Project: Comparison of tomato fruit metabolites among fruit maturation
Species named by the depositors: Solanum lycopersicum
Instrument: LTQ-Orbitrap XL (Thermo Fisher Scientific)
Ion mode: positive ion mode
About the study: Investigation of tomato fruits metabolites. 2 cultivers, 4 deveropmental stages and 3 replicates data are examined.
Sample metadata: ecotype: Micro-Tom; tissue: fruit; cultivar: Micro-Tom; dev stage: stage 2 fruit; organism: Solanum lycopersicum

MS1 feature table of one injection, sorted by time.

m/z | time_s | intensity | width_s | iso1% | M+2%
124.015 | 1026 | 6.0e4 | 267 | - | -
470.260 | 1026 | 4.8e4 | 13 | - | -
533.283 | 1026 | 4.1e4 | 8 | - | -
198.690 | 1026 | 3.8e4 | 30 | - | -
195.088 | 1028 | 2.4e5 | 13 | - | -
316.118 | 1030 | 3.0e5 | 11 | 18 | -
275.187 | 1030 | 8.5e4 | 13 | - | -
1344.404 | 1030 | 4.1e4 | 9 | 64 | -
641.171 | 1032 | 2.8e5 | 11 | 33 | 5
597.181 | 1032 | 2.3e5 | 14 | 33 | -
435.128 | 1032 | 1.8e5 | 14 | 25 | -
317.065 | 1032 | 9.8e4 | 11 | - | -
503.249 | 1034 | 9.3e4 | 10 | 27 | -
462.176 | 1037 | 2.3e5 | 11 | 20 | -
858.266 | 1037 | 8.6e4 | 10 | 52 | -
235.185 | 1037 | 4.5e4 | 44 | - | -
841.240 | 1037 | 4.4e4 | 12 | - | -
400.232 | 1037 | 4.0e4 | 11 | - | -
600.265 | 1039 | 9.9e4 | 10 | 28 | -
130.526 | 1039 | 6.0e4 | 25 | - | -
413.217 | 1039 | 5.5e4 | 13 | - | -
249.112 | 1039 | 3.9e4 | 8 | - | -
195.088 | 1042 | 2.5e5 | 34 | - | -
401.180 | 1042 | 1.4e5 | 11 | 23 | -
249.060 | 1042 | 8.5e4 | 10 | - | -
383.170 | 1042 | 8.1e4 | 10 | 17 | -
135.117 | 1042 | 6.7e4 | 13 | - | -
238.191 | 1042 | 4.3e4 | 16 | - | -
700.208 | 1044 | 2.0e5 | 11 | 38 | -
521.129 | 1044 | 1.1e5 | 11 | 30 | -
419.191 | 1044 | 6.1e4 | 11 | - | -
286.285 | 1044 | 4.0e4 | 20 | - | -
161.044 | 1045 | 4.4e4 | 97 | - | -
1123.678 | 1045 | 4.1e4 | 124 | - | -
568.239 | 1047 | 1.2e5 | 11 | 36 | -
151.039 | 1047 | 4.3e4 | 70 | - | -
752.422 | 1049 | 4.3e4 | 9 | - | -
613.301 | 1050 | 4.8e4 | 8 | - | -
730.219 | 1052 | 4.5e4 | 9 | - | -
204.087 | 1053 | 1.4e5 | 70 | - | -
1086.345 | 1053 | 4.4e4 | 9 | 53 | -
611.189 | 1055 | 1.4e5 | 13 | 20 | -
611.205 | 1055 | 8.6e4 | 11 | 15 | -
665.080 | 1055 | 7.1e4 | 16 | - | -
664.072 | 1055 | 5.7e4 | 16 | - | -
655.125 | 1056 | 1.0e5 | 16 | - | -
325.057 | 1056 | 1.0e5 | 18 | 35 | -
581.187 | 1057 | 2.1e5 | 13 | 29 | -
449.108 | 1057 | 2.1e5 | 13 | 21 | -
630.134 | 1057 | 1.6e5 | 11 | 51 | -
1209.351 | 1057 | 1.2e5 | 10 | 62 | 22
633.142 | 1057 | 1.1e5 | 16 | - | -
152.790 | 1057 | 9.6e4 | 13 | - | -
563.176 | 1057 | 7.8e4 | 11 | 33 | -
626.171 | 1057 | 7.6e4 | 13 | - | -
212.092 | 1057 | 6.6e4 | 255 | - | -
638.120 | 1057 | 6.0e4 | 11 | 65 | -
466.192 | 1057 | 5.5e4 | 11 | - | -
317.069 | 1057 | 5.5e4 | 13 | - | -
327.270 | 1057 | 5.3e4 | 11 | - | -
1245.272 | 1057 | 5.2e4 | 11 | 59 | -
635.119 | 1057 | 4.8e4 | 13 | - | -
622.145 | 1057 | 4.8e4 | 8 | 50 | -
198.691 | 1057 | 4.6e4 | 16 | - | -
423.075 | 1057 | 4.5e4 | 19 | 44 | -
815.182 | 1057 | 4.1e4 | 16 | - | -
307.990 | 1057 | 4.1e4 | 11 | - | -
333.044 | 1059 | 1.3e5 | 14 | 30 | -
935.211 | 1059 | 5.4e4 | 8 | 104 | -
814.459 | 1059 | 5.4e4 | 12 | 52 | -
523.138 | 1059 | 4.7e4 | 13 | - | -
415.089 | 1060 | 6.7e4 | 19 | - | -
644.320 | 1060 | 6.6e4 | 12 | 74 | -
649.117 | 1060 | 5.0e4 | 16 | - | -
235.184 | 1060 | 4.7e4 | 30 | - | -
1219.435 | 1062 | 4.4e4 | 16 | - | -
327.277 | 1062 | 4.3e4 | 15 | - | -
634.146 | 1063 | 4.3e4 | 15 | - | -
434.238 | 1066 | 1.9e5 | 19 | 18 | -
388.160 | 1066 | 1.3e5 | 13 | 22 | -
554.281 | 1068 | 8.8e4 | 12 | 30 | -
785.936 | 1068 | 7.2e4 | 12 | - | -
371.206 | 1068 | 5.3e4 | 13 | - | -
272.186 | 1070 | 9.4e4 | 24 | - | -
785.736 | 1070 | 9.4e4 | 10 | - | -
786.336 | 1070 | 4.7e4 | 10 | - | -
786.136 | 1070 | 4.1e4 | 10 | - | -
981.918 | 1070 | 4.0e4 | 10 | - | -
785.535 | 1071 | 6.4e4 | 9 | - | -
654.780 | 1071 | 4.0e4 | 7 | - | -
433.113 | 1073 | 1.3e5 | 11 | 21 | -
743.203 | 1073 | 4.2e4 | 9 | - | -
842.272 | 1077 | 6.7e4 | 9 | - | -
595.166 | 1079 | 2.5e5 | 11 | 29 | -
436.218 | 1079 | 2.0e5 | 13 | 25 | -
608.234 | 1079 | 1.1e5 | 11 | 34 | -
287.055 | 1079 | 7.6e4 | 11 | - | -
535.202 | 1079 | 7.1e4 | 13 | - | -
183.102 | 1080 | 9.9e4 | 28 | - | -
659.325 | 1082 | 2.4e5 | 9 | 64 | -
195.088 | 1082 | 2.4e5 | 28 | - | -
312.123 | 1082 | 2.1e5 | 13 | 17 | -
230.102 | 1082 | 1.6e5 | 70 | - | -
814.459 | 1082 | 1.6e5 | 17 | 54 | 12
1123.678 | 1082 | 4.3e4 | 41 | 66 | -
330.134 | 1084 | 7.1e4 | 13 | - | -
224.186 | 1084 | 6.9e4 | 19 | - | -
629.208 | 1084 | 6.4e4 | 11 | - | -
600.265 | 1084 | 4.2e4 | 11 | - | -
207.159 | 1086 | 1.8e5 | 19 | - | -
252.217 | 1086 | 5.0e4 | 17 | - | -
476.212 | 1086 | 4.6e4 | 19 | - | -
198.695 | 1086 | 3.8e4 | 31 | - | -
609.218 | 1088 | 3.9e4 | 14 | - | -
404.191 | 1090 | 6.3e4 | 14 | - | -
506.223 | 1090 | 5.7e4 | 39 | - | -
626.244 | 1090 | 4.4e4 | 14 | - | -
295.102 | 1092 | 3.0e5 | 10 | - | -
457.155 | 1092 | 2.5e5 | 10 | 16 | -
249.060 | 1092 | 4.1e4 | 12 | - | -
219.102 | 1094 | 2.1e5 | 12 | 13 | -
465.103 | 1094 | 1.6e5 | 12 | 22 | -
650.390 | 1094 | 1.6e5 | 10 | 35 | -
237.112 | 1094 | 1.3e5 | 14 | - | -
1268.591 | 1094 | 1.1e5 | 10 | 60 | -
652.318 | 1094 | 1.0e5 | 10 | 73 | -
523.217 | 1094 | 6.9e4 | 12 | 29 | -
830.453 | 1094 | 6.7e4 | 10 | 53 | -
644.816 | 1094 | 6.6e4 | 8 | - | -
552.208 | 1094 | 3.8e4 | 12 | - | -
848.224 | 1096 | 9.1e4 | 10 | 40 | -
540.244 | 1096 | 6.5e4 | 10 | - | -
570.254 | 1096 | 5.7e4 | 12 | 29 | -
195.088 | 1100 | 2.6e5 | 10 | - | -
125.986 | 1100 | 4.8e4 | 49 | - | -
444.270 | 1100 | 4.0e4 | 24 | - | -
225.112 | 1100 | 3.8e4 | 29 | - | -
506.202 | 1102 | 2.4e5 | 16 | 31 | -
320.186 | 1104 | 8.0e4 | 11 | - | -
517.275 | 1104 | 6.4e4 | 11 | 28 | -
631.312 | 1104 | 6.1e4 | 10 | 59 | -
623.315 | 1106 | 2.5e5 | 11 | 61 | -
772.448 | 1106 | 1.6e5 | 11 | 39 | -
195.088 | 1107 | 2.5e5 | 16 | - | -
934.501 | 1109 | 1.4e5 | 11 | 55 | -
916.490 | 1109 | 7.6e4 | 10 | 36 | -
830.453 | 1109 | 4.2e4 | 7 | - | -
431.530 | 1111 | 7.0e4 | 12 | - | -
668.294 | 1111 | 5.6e4 | 9 | - | -
657.328 | 1111 | 5.1e4 | 9 | - | -
554.767 | 1111 | 4.7e4 | 11 | - | -
436.856 | 1112 | 2.1e5 | 12 | 61 | -
487.166 | 1112 | 2.0e5 | 12 | 19 | -
634.395 | 1112 | 1.5e5 | 12 | 41 | -
488.759 | 1112 | 1.5e5 | 10 | 52 | -
853.082 | 1112 | 1.4e5 | 9 | 114 | -
677.783 | 1112 | 1.3e5 | 12 | 61 | -
670.788 | 1112 | 1.2e5 | 12 | 76 | -
407.733 | 1112 | 8.1e4 | 11 | 38 | -
685.769 | 1112 | 7.2e4 | 12 | 71 | -
241.071 | 1112 | 7.2e4 | 12 | - | -
669.794 | 1112 | 6.6e4 | 12 | 71 | -
327.266 | 1112 | 5.2e4 | 20 | - | -
496.877 | 1112 | 5.1e4 | 14 | 95 | -
847.407 | 1114 | 2.1e5 | 7 | 118 | -
442.180 | 1114 | 2.0e5 | 12 | 61 | -
619.208 | 1114 | 1.9e5 | 12 | 30 | -
646.798 | 1114 | 1.8e5 | 12 | 79 | -
141.179 | 1114 | 1.6e5 | 9 | - | -
1108.554 | 1114 | 1.5e5 | 9 | 56 | 17
569.786 | 1114 | 1.5e5 | 12 | 62 | -
554.288 | 1114 | 1.2e5 | 12 | - | -
259.081 | 1114 | 1.2e5 | 12 | - | -
141.291 | 1114 | 1.1e5 | 9 | - | -
654.785 | 1114 | 9.1e4 | 11 | 85 | -
472.342 | 1114 | 9.0e4 | 9 | - | -
115.039 | 1114 | 8.9e4 | 14 | - | -
737.818 | 1114 | 7.7e4 | 12 | 91 | -
647.786 | 1114 | 7.6e4 | 10 | 67 | -
868.730 | 1114 | 6.8e4 | 7 | 138 | -
645.544 | 1114 | 6.3e4 | 9 | 52 | -
1279.121 | 1114 | 5.7e4 | 9 | 162 | -
865.044 | 1114 | 5.5e4 | 9 | 195 | -
1352.136 | 1114 | 5.4e4 | 4 | - | -
1042.533 | 1114 | 5.4e4 | 7 | 122 | -
855.393 | 1114 | 5.1e4 | 7 | 115 | -
946.501 | 1114 | 4.8e4 | 10 | 54 | -
161.080 | 1114 | 4.4e4 | 12 | - | -
1432.660 | 1114 | 4.2e4 | 11 | 82 | -
657.789 | 1115 | 2.7e5 | 12 | 72 | -
473.754 | 1115 | 1.5e5 | 10 | 57 | -
667.792 | 1115 | 5.6e4 | 12 | - | -
431.864 | 1115 | 5.0e4 | 12 | - | -
459.186 | 1115 | 3.8e4 | 12 | - | -
610.395 | 1116 | 1.0e5 | 20 | 40 | -
644.292 | 1116 | 7.2e4 | 12 | 57 | -
399.191 | 1116 | 5.9e4 | 8 | - | -
540.947 | 1116 | 5.9e4 | 20 | - | -
814.495 | 1116 | 5.7e4 | 9 | - | -
198.700 | 1116 | 4.3e4 | 12 | - | -
1003.403 | 1118 | 1.4e5 | 10 | 52 | 18
435.129 | 1118 | 1.0e5 | 12 | - | -
344.149 | 1118 | 7.6e4 | 11 | - | -
1019.398 | 1118 | 5.3e4 | 12 | 64 | -
542.288 | 1120 | 7.1e4 | 10 | - | -
1066.543 | 1120 | 3.8e4 | 12 | - | -
713.347 | 1122 | 9.1e4 | 9 | 67 | -
371.206 | 1122 | 5.0e4 | 13 | - | -
679.187 | 1124 | 2.1e5 | 10 | 40 | -
1118.723 | 1124 | 1.6e5 | 604 | - | -
698.302 | 1124 | 1.4e5 | 10 | 32 | -
472.175 | 1124 | 1.3e5 | 10 | - | -
436.218 | 1126 | 1.1e5 | 12 | 24 | -
1182.351 | 1126 | 7.6e4 | 10 | 54 | -
198.702 | 1126 | 4.1e4 | 32 | - | -
628.405 | 1128 | 2.5e5 | 10 | 34 | -
1246.607 | 1128 | 1.0e5 | 12 | 63 | 31
542.780 | 1128 | 9.5e4 | 12 | 56 | -
623.808 | 1128 | 7.5e4 | 10 | 61 | -
772.447 | 1128 | 7.2e4 | 12 | - | -
623.315 | 1128 | 6.3e4 | 14 | - | -
440.191 | 1128 | 5.9e4 | 12 | - | -
650.262 | 1128 | 5.4e4 | 10 | 89 | -
645.789 | 1128 | 4.4e4 | 12 | 78 | -
606.294 | 1128 | 3.9e4 | 8 | - | -
634.798 | 1128 | 3.9e4 | 10 | - | -
806.373 | 1132 | 4.8e4 | 12 | 88 | -
1119.726 | 1134 | 1.1e5 | 122 | - | -
819.415 | 1134 | 7.5e4 | 158 | - | -
652.318 | 1134 | 7.3e4 | 10 | 70 | -
695.248 | 1134 | 4.9e4 | 10 | - | -
481.168 | 1134 | 4.6e4 | 10 | - | -
607.320 | 1134 | 3.9e4 | 10 | 64 | -
934.501 | 1135 | 1.7e5 | 11 | 50 | 14
830.453 | 1135 | 4.6e4 | 10 | - | -
195.088 | 1137 | 2.1e5 | 19 | - | -
499.123 | 1137 | 2.1e5 | 11 | 24 | -
534.160 | 1137 | 7.1e4 | 11 | 25 | -
924.426 | 1139 | 5.0e4 | 11 | 54 | -
841.350 | 1143 | 1.9e5 | 9 | 42 | -
517.275 | 1143 | 9.1e4 | 11 | 26 | -
320.186 | 1143 | 7.2e4 | 11 | - | -
130.526 | 1143 | 5.1e4 | 128 | - | -
839.335 | 1145 | 5.7e4 | 13 | 38 | -
679.187 | 1147 | 1.9e5 | 11 | 37 | 10
696.214 | 1147 | 1.8e5 | 11 | 31 | -
468.270 | 1149 | 2.1e5 | 13 | 49 | -
432.347 | 1149 | 1.4e5 | 11 | 31 | -
102.056 | 1149 | 6.2e4 | 9 | - | -
659.325 | 1149 | 6.1e4 | 11 | 70 | -
432.698 | 1149 | 5.6e4 | 11 | - | -
235.175 | 1149 | 3.8e4 | 37 | - | -
756.453 | 1150 | 5.5e4 | 11 | 46 | -
598.249 | 1152 | 9.1e4 | 11 | 27 | -
610.395 | 1152 | 5.2e4 | 11 | 31 | -
360.108 | 1154 | 5.1e4 | 11 | - | -
494.259 | 1154 | 4.1e4 | 11 | - | -
238.191 | 1158 | 3.4e5 | 13 | 12 | -
643.312 | 1158 | 1.3e5 | 9 | 67 | -
812.443 | 1158 | 9.1e4 | 9 | 49 | -
621.145 | 1158 | 4.0e4 | 8 | 38 | -
195.088 | 1160 | 2.5e5 | 41 | - | -
149.646 | 1160 | 7.7e4 | 13 | - | -
660.250 | 1160 | 6.5e4 | 11 | 46 | -
327.277 | 1160 | 3.9e4 | 13 | - | -
428.249 | 1160 | 3.8e4 | 13 | - | -
343.102 | 1162 | 3.3e5 | 12 | 14 | -
209.117 | 1162 | 1.3e5 | 12 | 16 | -
551.212 | 1162 | 1.1e5 | 12 | 30 | -
325.092 | 1163 | 1.6e5 | 10 | 16 | -
163.039 | 1163 | 6.1e4 | 12 | - | -
998.350 | 1165 | 4.1e4 | 12 | - | -
538.228 | 1167 | 3.0e5 | 12 | 26 | -
1189.325 | 1167 | 1.0e5 | 8 | 48 | -
487.123 | 1167 | 8.4e4 | 12 | 25 | -
325.143 | 1167 | 5.6e4 | 12 | - | -
1028.361 | 1167 | 4.2e4 | 10 | 55 | -
325.046 | 1167 | 4.1e4 | 12 | - | -
649.085 | 1167 | 4.0e4 | 12 | - | -
503.191 | 1168 | 2.5e5 | 12 | 25 | -
668.400 | 1168 | 8.0e4 | 10 | 38 | -
317.060 | 1168 | 6.6e4 | 12 | - | -
617.147 | 1168 | 6.5e4 | 12 | 25 | -
433.113 | 1168 | 6.5e4 | 12 | - | -
639.130 | 1168 | 6.3e4 | 12 | 30 | -
571.291 | 1168 | 5.8e4 | 8 | 43 | -
614.139 | 1168 | 3.9e4 | 6 | - | -
505.134 | 1168 | 3.8e4 | 12 | - | -
595.180 | 1170 | 1.6e5 | 8 | 16 | -
595.146 | 1170 | 1.0e5 | 8 | - | -
595.188 | 1170 | 8.8e4 | 10 | 30 | -
595.140 | 1170 | 7.2e4 | 7 | - | -
198.706 | 1170 | 4.3e4 | 43 | - | -
235.186 | 1170 | 3.9e4 | 12 | - | -
302.232 | 1172 | 4.7e4 | 10 | - | -
235.176 | 1172 | 4.3e4 | 9 | - | -
594.400 | 1175 | 1.0e5 | 12 | 40 | -
534.291 | 1175 | 9.6e4 | 11 | 49 | -
1432.660 | 1175 | 6.9e4 | 12 | 76 | -
1050.548 | 1175 | 4.1e4 | 9 | - | -
976.511 | 1177 | 3.2e5 | 12 | 54 | 17
1006.472 | 1177 | 4.0e4 | 12 | - | -
610.395 | 1179 | 3.0e5 | 11 | 32 | 6
542.288 | 1179 | 2.2e5 | 11 | 47 | -
459.186 | 1179 | 1.6e5 | 11 | 24 | -
1066.543 | 1179 | 1.4e5 | 13 | 46 | -
635.807 | 1179 | 1.3e5 | 13 | 71 | -
677.783 | 1179 | 8.8e4 | 9 | 44 | -
646.798 | 1179 | 7.0e4 | 11 | 70 | -
327.248 | 1179 | 4.6e4 | 12 | - | -
476.213 | 1179 | 4.5e4 | 11 | - | -
554.780 | 1181 | 1.6e5 | 11 | 68 | -
662.262 | 1181 | 1.3e5 | 11 | 106 | -
657.789 | 1181 | 1.0e5 | 11 | 71 | -
442.180 | 1181 | 9.7e4 | 9 | 56 | -
487.166 | 1181 | 9.1e4 | 11 | - | -
436.856 | 1181 | 7.1e4 | 9 | 70 | -
619.208 | 1181 | 6.7e4 | 13 | - | -
1271.109 | 1181 | 6.6e4 | 7 | - | -
569.786 | 1181 | 6.3e4 | 11 | 56 | -
488.759 | 1181 | 5.7e4 | 11 | 60 | -
1006.186 | 1181 | 5.5e4 | 14 | - | -
259.081 | 1181 | 5.3e4 | 13 | - | -
670.788 | 1181 | 4.9e4 | 11 | 45 | -
1108.554 | 1181 | 4.4e4 | 9 | 62 | -
448.342 | 1181 | 4.3e4 | 11 | - | -
473.754 | 1181 | 4.2e4 | 13 | - | -
634.395 | 1181 | 4.1e4 | 11 | - | -
451.123 | 1184 | 6.5e4 | 9 | - | -
902.384 | 1184 | 4.3e4 | 9 | 131 | -
184.667 | 1184 | 3.9e4 | 13 | - | -
1182.351 | 1186 | 1.1e5 | 11 | 48 | 22
551.294 | 1186 | 4.7e4 | 13 | 53 | -
1003.272 | 1186 | 4.5e4 | 11 | - | -
1006.042 | 1186 | 4.1e4 | 22 | - | -
300.123 | 1188 | 5.7e4 | 13 | - | -
537.124 | 1188 | 5.7e4 | 11 | - | -
1165.324 | 1188 | 3.9e4 | 9 | - | -
303.086 | 1190 | 1.4e5 | 11 | - | -
974.496 | 1190 | 1.2e5 | 11 | 47 | -
450.306 | 1190 | 6.8e4 | 11 | - | -
163.039 | 1190 | 6.2e4 | 17 | - | -
482.166 | 1190 | 4.1e4 | 11 | - | -
724.339 | 1192 | 2.0e5 | 9 | 67 | -
665.282 | 1192 | 1.2e5 | 11 | 37 | -
645.310 | 1192 | 5.6e4 | 7 | - | -
151.097 | 1192 | 4.5e4 | 179 | - | -
1007.511 | 1192 | 4.3e4 | 9 | - | -
816.438 | 1192 | 3.9e4 | 9 | - | -
1120.729 | 1192 | 3.9e4 | 56 | - | -
625.176 | 1193 | 1.7e5 | 9 | 22 | -
650.390 | 1193 | 1.2e5 | 15 | - | -
1268.591 | 1193 | 1.0e5 | 13 | 57 | -
524.176 | 1193 | 9.7e4 | 11 | 24 | -
857.345 | 1193 | 8.7e4 | 17 | 61 | -
507.150 | 1195 | 1.4e5 | 11 | 24 | -
325.092 | 1195 | 1.0e5 | 11 | - | -
663.192 | 1195 | 9.3e4 | 13 | 35 | -
740.352 | 1195 | 8.8e4 | 13 | 90 | -
712.281 | 1195 | 6.7e4 | 11 | 43 | -
679.297 | 1197 | 3.3e5 | 11 | 39 | 8
340.152 | 1197 | 9.5e4 | 11 | 42 | -
700.271 | 1197 | 5.5e4 | 17 | 48 | -
734.352 | 1197 | 5.2e4 | 9 | 61 | -
448.138 | 1197 | 4.5e4 | 9 | - | -
440.152 | 1197 | 4.1e4 | 9 | 45 | -
567.171 | 1199 | 1.1e5 | 22 | - | -
520.239 | 1199 | 5.5e4 | 19 | - | -
433.113 | 1201 | 1.8e5 | 13 | 21 | -
658.317 | 1201 | 1.1e5 | 11 | 75 | -
271.060 | 1201 | 4.4e4 | 11 | - | -
387.165 | 1201 | 3.8e4 | 11 | - | -
653.325 | 1203 | 2.3e5 | 9 | 62 | -
581.186 | 1203 | 2.2e5 | 11 | 22 | -
695.292 | 1203 | 2.2e5 | 11 | 41 | -
556.286 | 1203 | 1.9e5 | 15 | 51 | -
677.282 | 1203 | 9.6e4 | 13 | 36 | -
404.191 | 1203 | 9.4e4 | 13 | - | -
432.347 | 1203 | 6.6e4 | 13 | - | -
225.112 | 1203 | 5.0e4 | 17 | - | -
1094.538 | 1203 | 4.5e4 | 11 | 52 | -
195.088 | 1204 | 2.6e5 | 218 | - | -
238.071 | 1206 | 8.9e4 | 148 | - | -
449.108 | 1206 | 6.7e4 | 13 | - | -
350.217 | 1210 | 5.6e4 | 19 | - | -
668.331 | 1212 | 2.4e5 | 11 | 80 | -
296.270 | 1212 | 1.3e5 | 18 | 22 | -
832.469 | 1212 | 1.1e5 | 19 | 50 | 15
188.165 | 1212 | 7.4e4 | 13 | - | -
472.175 | 1212 | 4.3e4 | 11 | - | -
766.796 | 1214 | 6.6e4 | 9 | 103 | -
108.502 | 1216 | 2.6e5 | 11 | - | -
743.289 | 1216 | 2.4e5 | 11 | 107 | -
282.218 | 1216 | 2.0e5 | 14 | 19 | -
738.815 | 1216 | 1.7e5 | 11 | 74 | -
716.833 | 1216 | 1.6e5 | 11 | 79 | -
1433.162 | 1216 | 1.5e5 | 7 | 31 | -
496.198 | 1216 | 1.4e5 | 11 | 85 | -
727.824 | 1216 | 1.4e5 | 11 | 76 | -
490.873 | 1216 | 1.3e5 | 12 | 102 | -
